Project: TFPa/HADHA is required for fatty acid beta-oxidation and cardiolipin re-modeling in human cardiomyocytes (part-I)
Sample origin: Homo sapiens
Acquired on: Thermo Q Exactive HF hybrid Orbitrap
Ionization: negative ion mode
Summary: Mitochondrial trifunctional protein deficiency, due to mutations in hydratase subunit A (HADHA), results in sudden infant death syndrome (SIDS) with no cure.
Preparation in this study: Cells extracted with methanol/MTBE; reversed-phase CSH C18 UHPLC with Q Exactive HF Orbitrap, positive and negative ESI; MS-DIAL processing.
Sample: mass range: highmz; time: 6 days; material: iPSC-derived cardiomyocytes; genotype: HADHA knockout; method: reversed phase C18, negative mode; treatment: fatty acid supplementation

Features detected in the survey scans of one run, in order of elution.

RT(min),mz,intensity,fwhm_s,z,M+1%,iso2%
5.75,1584.1809,1.8e4,2,-,-,-
5.75,1602.2112,9.7e4,3,-,-,-
5.75,1525.1763,7.2e4,4,1,47,-
5.75,1604.1947,5.5e4,2,-,-,-
5.75,1670.1877,3.2e4,2,1,92,70
5.75,1593.1844,3.2e4,3,-,-,-
5.75,1574.2105,4.7e4,6,1,91,-
5.76,1647.1445,3.0e4,5,-,-,-
5.76,1618.2279,1.0e5,3,1,65,34
5.76,1603.2141,9.4e4,3,-,-,-
5.76,1633.2059,1.7e4,4,-,-,-
5.76,1579.1428,1.0e5,5,-,-,-
5.76,1605.1656,5.1e4,3,-,-,-
5.76,1686.2193,2.6e4,3,1,54,-
5.76,1561.1853,2.3e4,3,-,-,-
5.76,1559.1416,2.3e4,4,-,-,-
5.76,1360.1121,2.2e4,3,1,81,39
5.76,1698.2312,1.9e4,3,1,100,-
5.76,1538.1920,5.0e4,1,-,-,-
5.76,1334.0971,3.1e4,3,-,-,-
5.76,1527.1788,2.9e4,2,-,-,-
5.76,1540.0713,2.6e4,2,-,-,-
5.77,1531.1233,9.8e4,6,-,-,-
5.77,1448.0426,9.3e4,3,1,105,-
5.77,1604.1766,4.5e4,2,-,-,-
5.77,1648.1452,2.8e4,4,-,-,-
5.77,1608.1687,2.8e4,4,1,72,63
5.77,1632.2037,2.6e4,3,-,-,-
5.77,1558.1370,2.4e4,4,-,-,-
5.77,1335.1012,2.4e4,3,1,66,41
5.77,1258.0666,2.3e4,2,1,83,38
5.78,1580.1545,1.1e5,5,1,58,38
5.78,1536.1895,9.3e4,2,1,103,-
5.78,1526.0756,6.8e4,3,-,-,-
5.78,1507.1270,6.7e4,2,1,49,-
5.78,1237.7652,4.8e4,9,-,-,-
5.78,1534.1425,4.7e4,4,1,80,-
5.78,1595.1479,4.1e4,5,-,-,-
5.78,1642.2352,4.1e4,4,1,86,-
5.78,1934.3528,2.7e4,4,-,-,-
5.78,1442.0591,2.6e4,3,1,84,-
5.78,1597.1575,2.5e4,3,-,-,-
5.78,1572.1381,2.4e4,4,-,-,-
5.78,1628.2108,2.3e4,5,-,-,-
5.78,1322.0548,1.9e4,2,-,-,-
5.78,1700.2188,1.8e4,3,-,-,-
5.78,1418.0593,4.8e4,4,1,97,-
5.78,1372.0163,4.5e4,2,1,82,39
5.78,1464.0549,1.9e4,4,1,81,-
5.78,1649.1517,1.8e4,4,1,96,-
5.78,1629.2262,2.2e4,3,-,-,-
5.78,1440.0412,1.9e4,2,1,86,-
5.79,1210.7365,6.7e4,5,-,-,-
5.79,1596.1523,4.1e4,5,-,-,-
5.79,1295.0699,3.7e4,3,-,-,-
5.79,1597.1353,2.8e4,2,-,-,-
5.79,1331.8172,2.5e4,3,-,-,-
5.79,1933.3486,2.4e4,5,-,-,-
5.79,1939.3303,1.9e4,2,1,103,91
5.79,1601.2331,1.9e4,2,-,-,-
5.79,1319.0705,1.8e4,4,-,-,-
5.79,1345.8336,9.9e4,3,1,77,32
5.80,1398.0277,1.2e5,2,1,77,44
5.80,1209.7335,9.3e4,4,-,-,-
5.80,1294.0671,4.4e4,4,-,-,-
5.80,1549.1796,3.3e4,3,-,-,-
5.80,1276.0549,3.0e4,4,1,71,-
5.80,1620.1569,2.7e4,2,1,87,68
5.80,1284.0799,2.3e4,5,1,104,42
5.80,1628.9621,1.9e4,3,1,109,37
5.80,1332.8213,1.8e4,2,-,-,-
5.80,1296.0729,1.7e4,2,-,-,-
5.81,1468.0721,7.5e4,3,1,80,-
5.81,1460.1061,5.1e4,3,1,74,-
5.81,1466.0581,4.6e4,3,1,79,-
5.81,1987.3472,3.2e4,3,1,128,69
5.81,1600.2306,2.5e4,2,-,-,-
5.81,1318.0680,1.7e4,3,-,-,-
5.81,1435.0916,1.7e4,5,-,-,-
5.81,1889.2853,3.9e4,3,1,100,68
5.81,1606.1745,3.7e4,7,1,101,-
5.81,1911.2629,2.0e4,2,1,101,69
5.82,1965.3650,8.1e4,3,1,120,70
5.82,1541.1598,4.9e4,2,-,-,-
5.82,1507.0471,2.5e4,1,-,-,-
5.83,1440.0828,8.6e4,3,1,98,43
5.83,1240.0569,7.5e4,3,1,71,32
5.83,1562.1317,6.1e4,2,1,88,-
5.83,1344.0818,5.0e4,3,1,95,86
5.83,1433.0788,4.6e4,3,1,58,-
5.83,1550.0488,4.1e4,2,-,-,-
5.83,1282.0679,3.7e4,2,1,74,-
5.83,1560.0968,2.9e4,3,1,69,-
5.83,1567.0936,2.2e4,1,-,-,-
5.84,1939.2968,3.8e4,4,1,124,74
5.84,1509.1153,3.7e4,3,-,-,-
5.84,1556.0557,2.3e4,2,1,129,-
5.84,1597.2267,2.0e4,2,1,133,-
5.84,1619.0613,1.9e4,2,-,-,-
5.84,1347.0671,6.8e4,4,1,90,45
5.84,1313.9304,2.4e4,3,1,83,51
5.85,1432.0816,6.2e4,5,-,-,-
5.85,1453.2981,4.8e4,4,-,-,-
5.85,1541.1001,4.0e4,3,-,-,-
5.85,1453.2559,3.7e4,2,-,-,-
5.85,1458.1021,3.7e4,8,-,-,-
5.85,1332.0835,3.7e4,3,1,68,-
5.85,1452.8683,3.5e4,3,-,-,-
5.85,1461.1429,2.5e4,1,-,-,-
5.85,1266.0719,2.0e4,2,-,-,-
5.87,1334.0980,2.3e4,3,1,63,-
5.87,1574.1734,1.8e4,2,-,-,-
5.87,1524.1753,1.3e5,3,1,116,58
5.87,1498.1105,1.2e5,6,-,-,-
5.87,1501.8680,6.5e4,3,-,-,-
5.87,1502.3216,6.0e4,3,1,94,-
5.87,1249.8601,5.9e4,4,-,-,-
5.87,1469.1223,5.6e4,5,-,-,-
5.87,1466.0959,4.8e4,4,-,-,-
5.87,1363.9480,4.4e4,5,1,92,75
5.87,1600.0606,4.3e4,5,1,107,60
5.87,1553.0998,2.6e4,3,-,-,-
5.87,1468.0992,2.5e4,4,-,-,-
5.87,1381.8606,1.8e4,4,1,95,-
5.87,1274.8841,5.0e4,3,1,92,59
5.87,1550.1933,4.8e4,3,1,127,74
5.87,1316.0851,3.6e4,3,1,89,-
5.87,1501.1794,3.0e4,4,-,-,-
5.87,1321.8304,2.8e4,4,1,79,-
5.87,1376.8949,2.2e4,2,-,-,-
5.87,1412.1461,2.1e4,1,1,53,-
5.87,1260.8179,2.0e4,2,1,36,98
5.87,1318.8523,1.7e4,3,-,-,-
5.87,1626.0719,1.7e4,3,1,72,-
5.87,1204.7847,1.7e4,2,-,-,-
5.88,1516.1079,1.3e5,3,1,101,-
5.88,1552.0973,7.7e4,4,-,-,-
5.88,1250.8666,5.6e4,4,-,-,-
5.88,1467.0980,4.8e4,4,-,-,-
5.88,1668.2247,3.5e4,4,1,109,68
5.88,1606.0776,2.8e4,4,-,-,-
5.88,1279.8260,2.8e4,4,-,-,-
5.88,1616.1908,2.5e4,2,-,-,-
5.88,1477.8771,2.2e4,2,-,-,-
5.88,1278.8195,2.2e4,3,-,-,-
5.88,1336.8629,1.7e4,1,-,-,-
5.89,1423.0994,2.1e4,4,-,-,-
5.90,1459.1633,1.0e5,5,1,85,-
5.90,1580.1530,3.4e4,3,-,-,-
5.90,1557.1378,4.8e4,3,1,28,-
5.90,1615.1886,3.6e4,3,-,-,-
5.90,1216.7774,2.5e4,6,-,-,-
5.90,1694.2378,2.0e4,4,1,86,-
5.90,1457.1044,9.2e4,9,-,-,-
5.90,1489.1832,2.4e4,1,-,-,-
5.91,1375.0903,2.0e4,4,1,41,-
5.91,1614.1867,3.9e4,3,-,-,-
5.91,1581.1601,3.6e4,3,-,-,-
5.92,1413.8843,1.1e5,4,1,81,38
5.92,1215.7727,6.6e4,8,-,-,-
5.92,1561.2109,6.0e4,3,-,-,-
5.92,1568.0985,5.8e4,4,1,91,-
5.92,1644.1477,2.2e4,2,1,113,81
5.92,1671.1623,2.0e4,2,1,50,-
5.92,1399.8669,3.9e4,3,1,80,36
5.92,1301.0876,3.4e4,3,-,-,-
5.92,1433.1055,1.7e4,3,-,-,-
5.92,1572.1356,1.1e5,5,1,90,51
5.92,1527.1855,1.0e5,5,-,-,-
5.92,1576.2756,7.8e4,2,1,100,53
5.92,1567.1801,6.4e4,2,-,-,-
5.92,1629.2523,6.2e4,2,1,106,-
5.92,1606.1684,6.2e4,2,1,108,-
5.92,1617.1936,4.1e4,3,-,-,-
5.92,1373.0824,3.6e4,5,1,103,-
5.92,1616.2447,3.5e4,2,-,-,-
5.92,1620.1557,3.4e4,3,-,-,-
5.92,1389.8452,2.1e4,2,1,82,61
5.92,1641.2579,1.7e4,2,1,131,78
5.93,1461.1728,1.1e5,3,1,63,-
5.93,1499.1153,5.3e4,5,-,-,-
5.93,1327.8466,5.2e4,4,1,81,46
5.93,1594.1322,5.0e4,2,1,97,-
5.93,1563.2574,3.3e4,2,1,31,-
5.93,1655.2718,2.8e4,3,1,119,76
5.93,1602.2930,2.6e4,2,1,121,76
5.94,1529.1977,2.7e4,1,-,-,-
5.94,1524.1271,8.6e4,2,-,-,-
5.94,1570.1299,7.6e4,2,-,-,-
5.94,1618.2003,6.2e4,3,1,82,-
5.94,1596.1444,4.4e4,3,-,-,-
5.94,1621.1606,4.3e4,3,1,66,-
5.94,1608.1871,4.0e4,2,-,-,-
5.94,1636.2001,3.7e4,3,-,-,-
5.94,1277.0877,3.5e4,3,-,-,-
5.94,1662.2511,3.0e4,2,-,-,-
5.94,1612.1489,2.9e4,2,1,93,-
5.94,1387.8663,2.8e4,3,1,73,-
5.94,1658.2405,2.7e4,2,1,123,-
5.94,1645.2466,2.2e4,3,1,45,-
